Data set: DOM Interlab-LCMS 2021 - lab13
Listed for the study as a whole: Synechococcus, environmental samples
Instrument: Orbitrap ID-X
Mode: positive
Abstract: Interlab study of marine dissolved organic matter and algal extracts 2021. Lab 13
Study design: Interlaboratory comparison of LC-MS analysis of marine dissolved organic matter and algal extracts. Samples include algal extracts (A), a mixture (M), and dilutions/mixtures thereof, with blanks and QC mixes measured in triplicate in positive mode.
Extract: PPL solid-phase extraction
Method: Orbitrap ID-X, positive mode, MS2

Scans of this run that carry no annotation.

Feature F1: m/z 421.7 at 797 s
71.2 (2), 87.1 (10), 89.1 (35), 109.2 (2), 113.2 (3), 133.2 (26), 149.2 (2), 151.2 (2), 177.3 (4), 195.3 (8), 237.4 (2), 239.4 (31), 421.7 (100), 421.7 (5)

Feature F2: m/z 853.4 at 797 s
95.2 (6), 109.2 (6), 153.3 (7), 173.5 (15), 251.5 (6), 279.5 (17), 280.5 (9), 313.6 (67), 314.6 (20), 353.6 (30), 354.6 (11), 539.8 (6), 592.1 (100), 593.1 (95)

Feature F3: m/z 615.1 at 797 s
87.1 (9), 89.1 (100), 90.2 (21), 91.2 (6), 133.2 (74), 134.2 (27), 135.2 (6), 173.5 (20), 177.3 (23), 178.3 (10), 415.7 (16), 416.7 (50), 417.7 (63), 418.7 (10)

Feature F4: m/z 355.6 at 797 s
69.1 (5), 81.2 (4), 83.2 (3), 95.2 (5), 97.2 (4), 109.2 (4), 121.2 (4), 135.3 (4), 161.3 (3), 207.3 (3), 277.5 (10), 305.6 (42), 306.6 (7), 355.6 (100)

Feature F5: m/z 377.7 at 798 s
71.2 (3), 87.1 (10), 89.1 (84), 90.2 (2), 107.2 (7), 130.2 (8), 133.2 (49), 151.2 (11), 173.5 (3), 177.3 (7), 195.3 (100), 196.3 (7), 345.6 (3), 377.6 (11)

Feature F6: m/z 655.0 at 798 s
147.3 (3), 173.5 (6), 337.4 (12), 393.5 (13), 469.6 (7), 525.7 (35), 526.7 (9), 581.8 (92), 582.8 (34), 637.9 (100), 638.9 (42)

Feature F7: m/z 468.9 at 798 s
69.1 (4), 81.2 (6), 89.1 (70), 95.2 (5), 109.2 (5), 133.2 (52), 173.5 (5), 177.3 (15), 195.3 (4), 239.4 (9), 283.5 (100), 284.5 (11), 451.8 (10), 468.9 (17)

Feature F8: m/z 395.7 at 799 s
89.1 (61), 90.2 (14), 107.2 (5), 133.2 (33), 134.2 (12), 151.2 (6), 177.3 (5), 178.3 (3), 195.3 (100), 196.3 (60), 197.3 (3), 378.7 (4), 395.6 (14), 395.7 (12)

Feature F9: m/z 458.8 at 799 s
95.2 (4), 109.2 (4), 119.2 (3), 121.2 (2), 123.2 (3), 137.2 (3), 194.3 (5), 201.3 (5), 308.6 (100), 309.6 (17), 359.6 (5), 391.7 (5), 427.7 (3), 458.8 (13)

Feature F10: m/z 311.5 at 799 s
69.1 (3), 97.2 (3), 109.2 (4), 135.2 (60), 161.3 (100), 162.3 (4), 173.5 (4), 177.2 (11), 203.3 (4), 255.4 (3), 270.5 (4), 311.5 (91), 311.5 (4), 311.5 (3)

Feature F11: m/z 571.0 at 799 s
87.1 (4), 89.1 (96), 90.2 (4), 130.2 (11), 133.2 (90), 134.2 (7), 177.3 (28), 221.4 (5), 283.5 (6), 327.5 (7), 371.6 (100), 372.6 (24), 554.0 (4), 571.0 (26)

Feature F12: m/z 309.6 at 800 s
59.1 (36), 69.1 (100), 71.2 (36), 81.2 (39), 83.2 (93), 95.2 (62), 97.2 (64), 109.2 (56), 111.2 (46), 121.2 (25), 123.2 (48), 161.3 (27), 273.5 (32), 291.6 (30)

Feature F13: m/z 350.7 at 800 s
71.2 (5), 83.2 (3), 85.2 (3), 89.1 (64), 90.2 (2), 107.2 (4), 117.2 (14), 130.2 (3), 133.2 (11), 151.2 (100), 152.3 (5), 179.3 (4), 291.6 (3), 319.6 (3)

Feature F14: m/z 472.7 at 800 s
95.2 (7), 109.2 (8), 119.2 (6), 144.2 (13), 176.2 (16), 191.4 (8), 205.4 (7), 222.3 (20), 236.3 (73), 380.6 (8), 391.7 (8), 405.7 (8), 440.7 (100), 441.7 (26)

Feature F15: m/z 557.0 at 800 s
89.1 (100), 109.2 (6), 133.2 (91), 134.2 (6), 173.5 (10), 173.5 (6), 177.3 (25), 257.3 (10), 327.5 (10), 371.6 (94), 372.6 (25), 377.5 (10), 540.0 (7), 557.0 (24)

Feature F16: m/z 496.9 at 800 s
87.1 (4), 89.1 (64), 95.2 (5), 109.2 (4), 130.2 (3), 133.2 (51), 177.3 (17), 239.4 (4), 257.5 (3), 283.5 (100), 284.5 (15), 479.9 (5), 496.8 (5), 496.9 (9)

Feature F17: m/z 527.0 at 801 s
89.1 (72), 90.2 (3), 130.2 (7), 133.2 (75), 134.2 (5), 177.3 (19), 221.4 (4), 239.4 (4), 283.5 (6), 327.5 (100), 328.5 (20), 509.9 (6), 510.9 (3), 527.0 (17)

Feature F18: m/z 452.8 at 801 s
89.1 (53), 95.2 (4), 109.2 (4), 133.2 (44), 151.2 (6), 163.2 (4), 177.3 (9), 195.3 (4), 239.4 (100), 240.4 (7), 257.5 (4), 435.8 (4), 452.8 (4), 452.8 (3)

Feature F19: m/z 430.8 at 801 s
69.1 (34), 81.2 (41), 95.2 (60), 109.2 (66), 121.2 (30), 123.2 (54), 151.3 (29), 321.6 (52), 331.6 (58), 335.6 (60), 345.6 (35), 349.6 (54), 363.6 (69), 381.7 (100)

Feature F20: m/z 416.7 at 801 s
81.2 (18), 95.2 (21), 109.2 (28), 123.2 (16), 289.5 (14), 307.6 (18), 317.6 (49), 321.6 (32), 335.6 (100), 336.6 (20), 349.6 (13), 367.6 (85), 368.7 (16), 385.7 (12)

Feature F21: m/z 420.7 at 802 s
89.1 (10), 97.2 (4), 125.2 (6), 133.2 (9), 173.5 (3), 203.3 (6), 215.3 (5), 229.4 (100), 230.4 (9), 239.4 (10), 259.4 (32), 260.4 (3), 271.5 (5), 291.5 (5)

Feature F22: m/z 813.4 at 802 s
95.2 (3), 109.2 (2), 191.2 (2), 239.5 (7), 257.5 (2), 313.6 (100), 314.6 (25), 465.7 (6), 539.8 (14), 540.8 (6), 552.1 (38), 553.1 (25)

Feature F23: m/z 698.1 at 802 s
173.5 (5), 225.3 (2), 301.8 (1), 311.6 (2), 311.6 (2), 312.6 (2), 443.6 (7), 444.6 (1), 495.8 (18), 496.8 (7), 502.2 (1), 698.0 (1), 698.1 (100), 698.3 (1)

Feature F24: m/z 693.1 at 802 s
81.2 (5), 97.2 (6), 125.2 (14), 153.2 (4), 171.3 (4), 189.3 (6), 203.3 (14), 227.4 (7), 259.4 (65), 260.4 (7), 311.6 (100), 312.6 (21), 495.9 (62), 496.9 (24)

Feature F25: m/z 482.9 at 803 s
89.1 (57), 130.2 (6), 133.2 (48), 134.2 (3), 173.5 (2), 177.3 (16), 195.3 (4), 239.4 (4), 283.5 (100), 284.5 (13), 465.8 (6), 466.8 (2), 482.9 (7)

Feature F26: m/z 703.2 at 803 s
85.2 (5), 87.1 (12), 89.1 (100), 133.2 (79), 173.5 (12), 173.5 (13), 177.3 (27), 284.6 (13), 474.8 (6), 503.8 (46), 504.8 (17), 686.2 (7), 687.2 (8), 703.2 (51)

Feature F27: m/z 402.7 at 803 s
81.2 (7), 95.2 (12), 109.2 (8), 121.2 (7), 173.5 (6), 251.5 (9), 293.5 (19), 303.5 (35), 321.6 (100), 322.6 (18), 339.6 (97), 340.6 (17), 353.6 (40), 354.6 (10)

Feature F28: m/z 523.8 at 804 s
109.2 (10), 173.5 (15), 299.5 (8), 327.5 (7), 401.6 (8), 427.7 (15), 437.7 (36), 438.7 (14), 455.7 (100), 456.7 (44), 473.8 (33), 474.8 (16), 523.8 (32), 523.9 (22)

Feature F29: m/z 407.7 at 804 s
71.2 (2), 89.1 (12), 95.2 (2), 109.2 (2), 121.2 (1), 133.2 (6), 149.2 (1), 151.2 (1), 177.3 (1), 195.3 (21), 375.7 (1), 391.7 (1), 407.7 (100), 407.7 (3)

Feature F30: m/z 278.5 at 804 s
107.2 (2), 149.2 (2), 151.2 (49), 152.2 (42), 166.3 (89), 167.3 (100), 173.5 (9), 201.2 (4), 219.3 (76), 220.3 (11), 238.4 (2)

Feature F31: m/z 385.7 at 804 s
81.2 (41), 95.2 (50), 107.2 (21), 109.2 (43), 121.2 (28), 123.2 (22), 293.5 (36), 303.5 (55), 317.6 (24), 319.6 (35), 321.6 (100), 335.6 (32), 339.6 (33), 385.7 (58)

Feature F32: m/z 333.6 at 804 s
59.1 (10), 71.2 (23), 85.2 (13), 89.1 (100), 107.2 (7), 130.2 (6), 133.2 (12), 151.2 (76), 165.2 (8), 277.5 (8), 301.5 (5), 305.6 (6), 333.6 (9), 333.6 (5)

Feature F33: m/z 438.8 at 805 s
89.1 (47), 130.2 (5), 133.2 (41), 151.2 (4), 177.3 (7), 195.3 (4), 239.4 (100), 240.4 (8), 421.8 (5)

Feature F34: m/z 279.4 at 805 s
149.2 (1), 151.2 (7), 152.2 (6), 166.3 (16), 167.3 (17), 173.2 (1), 173.5 (2), 173.5 (1), 201.2 (9), 219.3 (34), 220.3 (1), 279.4 (100), 279.5 (38)

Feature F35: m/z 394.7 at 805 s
89.1 (49), 107.2 (4), 130.2 (6), 133.2 (32), 151.2 (6), 177.3 (7), 195.3 (100), 196.3 (7), 377.7 (4)

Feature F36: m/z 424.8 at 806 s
69.1 (3), 89.1 (62), 95.2 (3), 109.2 (4), 133.2 (48), 151.2 (5), 177.3 (9), 195.3 (8), 239.4 (100), 240.4 (9), 343.5 (31), 407.7 (10), 424.7 (4), 424.7 (6)

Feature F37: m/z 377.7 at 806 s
71.2 (6), 85.2 (4), 89.1 (94), 95.2 (2), 107.2 (7), 130.2 (11), 133.2 (53), 151.2 (12), 173.5 (3), 173.5 (4), 177.3 (10), 195.3 (100), 196.3 (8), 377.6 (4)

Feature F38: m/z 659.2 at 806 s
87.1 (8), 89.1 (100), 133.2 (89), 134.2 (6), 173.5 (12), 177.3 (31), 221.4 (6), 265.4 (4), 459.7 (70), 460.7 (17), 642.1 (10), 643.1 (5), 659.0 (7), 659.2 (56)

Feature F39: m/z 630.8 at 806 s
91.1 (9), 223.3 (27), 225.3 (17), 281.3 (9), 285.3 (20), 297.4 (8), 299.4 (27), 300.4 (8), 355.4 (100), 356.4 (31), 359.4 (12), 371.5 (19), 373.5 (6), 429.5 (15)

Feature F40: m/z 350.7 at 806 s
71.2 (5), 85.2 (4), 89.1 (64), 107.2 (4), 130.2 (7), 133.2 (11), 151.2 (100), 152.3 (5), 173.5 (3)

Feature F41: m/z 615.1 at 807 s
87.1 (7), 89.1 (100), 130.2 (4), 133.2 (85), 173.5 (5), 177.3 (28), 221.4 (7), 327.5 (5), 371.6 (5), 415.7 (76), 416.7 (16), 598.1 (17), 599.1 (8), 615.1 (49)

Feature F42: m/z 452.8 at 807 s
71.2 (3), 89.1 (51), 95.2 (3), 109.2 (4), 133.2 (42), 151.2 (6), 155.2 (3), 163.3 (3), 177.3 (7), 195.3 (6), 239.4 (100), 240.4 (8), 435.8 (4), 452.8 (3)

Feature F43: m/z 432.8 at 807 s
121.2 (20), 135.3 (30), 139.2 (24), 149.3 (24), 153.3 (32), 167.3 (17), 203.3 (34), 217.4 (58), 231.4 (100), 245.4 (69), 291.5 (20), 323.6 (18), 355.6 (14), 401.7 (57)

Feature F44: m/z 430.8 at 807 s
81.2 (28), 95.2 (47), 109.2 (45), 123.2 (32), 137.3 (29), 151.3 (23), 321.6 (44), 331.6 (52), 335.6 (61), 349.6 (67), 363.6 (44), 367.6 (27), 381.7 (100), 382.7 (23)

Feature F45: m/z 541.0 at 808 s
73.1 (8), 89.1 (71), 130.2 (9), 133.2 (74), 173.5 (8), 177.3 (25), 239.4 (6), 283.5 (7), 327.5 (100), 328.5 (21), 540.9 (9), 540.9 (6), 541.0 (14), 541.1 (10)

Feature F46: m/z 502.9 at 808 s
81.2 (26), 95.2 (42), 109.2 (39), 121.2 (28), 135.3 (25), 173.5 (40), 255.4 (39), 269.4 (26), 403.7 (69), 421.7 (100), 422.7 (29), 435.8 (45), 453.8 (42), 502.8 (51)

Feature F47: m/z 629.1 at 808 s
87.1 (6), 89.1 (100), 95.2 (5), 130.2 (4), 133.2 (89), 146.9 (5), 177.3 (32), 221.4 (6), 327.5 (5), 371.6 (5), 415.7 (93), 416.7 (16), 629.0 (7), 629.1 (39)

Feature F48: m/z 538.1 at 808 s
173.5 (5), 281.6 (33), 282.5 (3), 282.6 (100), 283.6 (23), 299.6 (32), 300.6 (6), 537.9 (5), 537.9 (4), 538.1 (29)

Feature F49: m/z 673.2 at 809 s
81.2 (5), 87.1 (9), 89.1 (100), 109.2 (5), 131.2 (6), 133.2 (99), 134.2 (9), 173.5 (27), 173.5 (15), 177.3 (34), 371.6 (5), 459.7 (84), 460.7 (23), 673.2 (50)

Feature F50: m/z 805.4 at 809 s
87.1 (17), 89.1 (85), 130.2 (13), 131.2 (10), 133.2 (100), 173.5 (55), 173.5 (16), 177.3 (35), 190.6 (6), 221.4 (8), 306.1 (7), 591.9 (83), 592.9 (40), 805.4 (54)

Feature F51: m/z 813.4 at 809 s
95.2 (7), 173.5 (30), 173.6 (4), 239.5 (5), 313.6 (5), 313.6 (100), 314.6 (80), 315.6 (14), 539.8 (6), 540.8 (13), 541.8 (6), 552.1 (32), 553.1 (52), 554.1 (20)

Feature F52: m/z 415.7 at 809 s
81.2 (60), 83.2 (33), 95.2 (100), 97.2 (39), 109.2 (53), 125.2 (46), 135.3 (31), 203.3 (69), 289.5 (46), 317.6 (44), 321.6 (66), 335.6 (60), 353.6 (44), 367.6 (71)

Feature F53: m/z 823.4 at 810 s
173.5 (100), 173.6 (21), 313.6 (41), 314.6 (15), 323.6 (16), 384.4 (10), 484.5 (10), 541.0 (11), 599.9 (21), 681.7 (11), 682.8 (12), 712.1 (64), 815.7 (12), 823.3 (16)

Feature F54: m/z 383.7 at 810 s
69.1 (82), 83.2 (43), 95.2 (62), 97.2 (48), 109.2 (52), 111.2 (32), 123.2 (59), 137.2 (42), 155.3 (58), 305.6 (88), 319.6 (36), 333.6 (100), 343.5 (40), 383.7 (42)

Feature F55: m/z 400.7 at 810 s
69.1 (35), 83.2 (29), 95.2 (34), 97.2 (26), 109.2 (32), 123.2 (30), 137.2 (28), 155.3 (46), 173.5 (25), 305.6 (55), 333.6 (100), 351.6 (47), 369.7 (38), 400.7 (31)

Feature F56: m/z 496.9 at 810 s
73.1 (7), 89.1 (73), 105.1 (12), 133.2 (55), 149.2 (7), 163.2 (42), 164.2 (6), 177.3 (21), 239.4 (7), 283.5 (100), 284.5 (13), 299.5 (29), 300.5 (7), 313.5 (8)

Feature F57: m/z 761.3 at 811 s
87.1 (10), 89.1 (71), 130.2 (9), 131.2 (8), 133.2 (100), 134.2 (5), 173.5 (6), 175.3 (5), 177.3 (39), 221.4 (9), 283.5 (5), 547.9 (90), 548.9 (31), 761.3 (71)

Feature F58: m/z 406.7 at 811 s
69.1 (43), 83.2 (13), 95.2 (14), 195.3 (13), 199.3 (32), 237.4 (28), 263.4 (15), 265.4 (33), 281.4 (23), 293.5 (25), 325.5 (100), 357.6 (28), 389.7 (15), 406.7 (24)

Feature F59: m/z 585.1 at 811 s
87.1 (4), 89.1 (94), 109.2 (5), 133.2 (85), 134.2 (5), 177.3 (30), 221.4 (9), 279.5 (7), 283.5 (6), 311.6 (7), 371.6 (100), 372.6 (25), 584.9 (7), 585.1 (30)

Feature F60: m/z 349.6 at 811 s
89.1 (28), 107.2 (18), 125.2 (23), 135.3 (19), 151.2 (43), 163.2 (41), 191.3 (57), 203.3 (31), 231.4 (31), 261.4 (66), 317.5 (100), 317.6 (15), 318.5 (16), 349.6 (32)
